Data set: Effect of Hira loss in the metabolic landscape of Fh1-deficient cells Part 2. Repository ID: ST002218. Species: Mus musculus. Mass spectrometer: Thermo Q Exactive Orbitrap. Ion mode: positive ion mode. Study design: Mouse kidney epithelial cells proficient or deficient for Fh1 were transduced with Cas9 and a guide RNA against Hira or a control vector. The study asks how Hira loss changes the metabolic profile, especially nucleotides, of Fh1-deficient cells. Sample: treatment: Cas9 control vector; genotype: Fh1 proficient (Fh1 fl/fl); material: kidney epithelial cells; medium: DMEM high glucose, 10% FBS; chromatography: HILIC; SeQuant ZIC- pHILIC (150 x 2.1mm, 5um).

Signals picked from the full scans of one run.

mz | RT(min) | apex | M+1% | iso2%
198.087 | 3.22 | 1.2e7 | 9 | -
173.128 | 3.26 | 1.6e6 | 9 | -
136.062 | 3.28 | 2.6e7 | 6 | 1
210.134 | 3.32 | 2.1e7 | 9 | 1
218.139 | 3.36 | 2.0e7 | 11 | 1
115.069 | 3.39 | 4.5e6 | - | -
114.066 | 3.45 | 1.3e8 | 0 | -
227.125 | 3.45 | 8.9e6 | 9 | -
325.154 | 3.49 | 3.5e6 | 13 | 4
103.054 | 3.55 | 4.2e6 | - | -
141.066 | 3.55 | 2.1e6 | 8 | -
114.055 | 3.55 | 1.4e6 | - | -
149.060 | 3.57 | 2.3e6 | - | -
131.049 | 3.59 | 3.1e6 | - | -
118.065 | 3.59 | 3.1e6 | - | -
166.078 | 3.61 | 3.1e6 | - | -
404.218 | 3.61 | 1.5e6 | 27 | 8
166.086 | 3.66 | 5.6e8 | 10 | -
120.081 | 3.66 | 2.2e8 | 0 | -
103.054 | 3.66 | 1.8e7 | 7 | -
234.077 | 3.66 | 9.8e6 | 8 | 6
207.113 | 3.66 | 4.8e6 | 14 | -
190.086 | 3.66 | 3.4e6 | 15 | -
83.060 | 3.66 | 3.0e6 | - | -
121.084 | 3.68 | 1.9e7 | 4 | -
171.113 | 3.68 | 1.0e7 | 9 | -
118.065 | 3.68 | 4.0e6 | 11 | 25
149.060 | 3.68 | 3.7e6 | 16 | -
144.081 | 3.68 | 3.3e6 | 10 | -
107.049 | 3.68 | 2.5e6 | 10 | -
167.083 | 3.68 | 2.4e6 | 6 | 8
210.050 | 3.68 | 1.4e6 | - | -
166.079 | 3.70 | 4.1e6 | - | -
132.102 | 3.70 | 4.0e6 | - | -
83.060 | 3.84 | 2.4e6 | - | -
104.071 | 3.95 | 3.5e6 | - | -
130.050 | 3.97 | 3.3e6 | - | -
148.097 | 3.99 | 1.5e6 | 7 | -
112.051 | 4.06 | 2.3e6 | - | -
86.096 | 4.08 | 1.9e7 | - | -
83.060 | 4.08 | 2.9e6 | - | -
130.050 | 4.12 | 4.1e6 | - | -
112.051 | 4.12 | 2.3e6 | 7 | -
370.233 | 4.12 | 2.3e6 | - | -
132.102 | 4.14 | 2.9e8 | - | -
171.113 | 4.18 | 9.6e6 | - | -
83.060 | 4.18 | 2.9e6 | - | -
133.105 | 4.20 | 2.4e7 | 3 | 1
132.102 | 4.22 | 3.7e8 | 0 | -
173.128 | 4.22 | 5.2e6 | 9 | -
86.096 | 4.24 | 4.7e7 | 5 | -
133.105 | 4.24 | 2.4e7 | 3 | 1
219.097 | 4.26 | 4.5e6 | 10 | -
83.060 | 4.26 | 3.0e6 | - | -
241.079 | 4.26 | 2.1e6 | 9 | -
86.096 | 4.28 | 4.6e7 | 5 | -
132.098 | 4.28 | 2.7e6 | 5 | 5
204.123 | 4.33 | 3.1e7 | 10 | 1
130.050 | 4.35 | 7.2e6 | - | -
86.096 | 4.39 | 2.1e7 | - | -
162.076 | 4.43 | 1.7e7 | 7 | 1
104.071 | 4.45 | 3.3e6 | - | -
83.060 | 4.47 | 3.2e6 | - | -
130.086 | 4.52 | 1.6e6 | - | -
118.082 | 4.54 | 1.9e6 | - | -
118.086 | 4.58 | 2.6e8 | 6 | -
235.165 | 4.58 | 3.2e6 | 11 | 5
83.060 | 4.60 | 3.2e6 | - | -
87.100 | 4.60 | 2.8e6 | - | -
132.097 | 4.60 | 2.3e6 | - | -
150.058 | 4.62 | 6.6e6 | - | -
86.096 | 4.66 | 5.2e7 | - | -
171.113 | 4.68 | 1.0e7 | - | -
189.087 | 4.68 | 2.7e6 | 9 | -
86.096 | 4.71 | 4.2e7 | - | -
132.106 | 4.71 | 1.8e6 | - | -
104.071 | 4.77 | 2.7e6 | - | -
119.090 | 4.79 | 3.1e6 | - | -
150.058 | 4.81 | 1.3e8 | - | -
104.071 | 4.85 | 2.8e6 | - | -
102.055 | 4.91 | 2.8e6 | 6 | 3
150.058 | 4.94 | 2.1e8 | 0 | 5
133.032 | 4.94 | 6.1e7 | 0 | 5
104.053 | 4.94 | 1.3e7 | 5 | 5
151.061 | 4.94 | 1.1e7 | 8 | 5
445.165 | 4.94 | 3.4e6 | - | -
134.035 | 4.94 | 3.3e6 | 3 | 6
148.043 | 4.96 | 2.2e6 | 6 | 23
83.060 | 5.02 | 2.9e6 | - | -
159.092 | 5.23 | 2.1e6 | - | -
205.097 | 5.29 | 5.6e7 | 12 | 1
188.070 | 5.29 | 3.9e7 | 12 | 1
416.185 | 5.31 | 2.8e6 | 22 | 4
133.032 | 5.33 | 2.3e6 | - | -
159.092 | 5.38 | 2.3e6 | - | -
104.071 | 5.61 | 5.5e6 | 5 | -
148.097 | 5.67 | 1.4e6 | 9 | -
72.081 | 5.78 | 3.0e6 | - | -
119.090 | 5.78 | 1.5e6 | - | -
166.107 | 5.88 | 2.5e6 | 7 | -
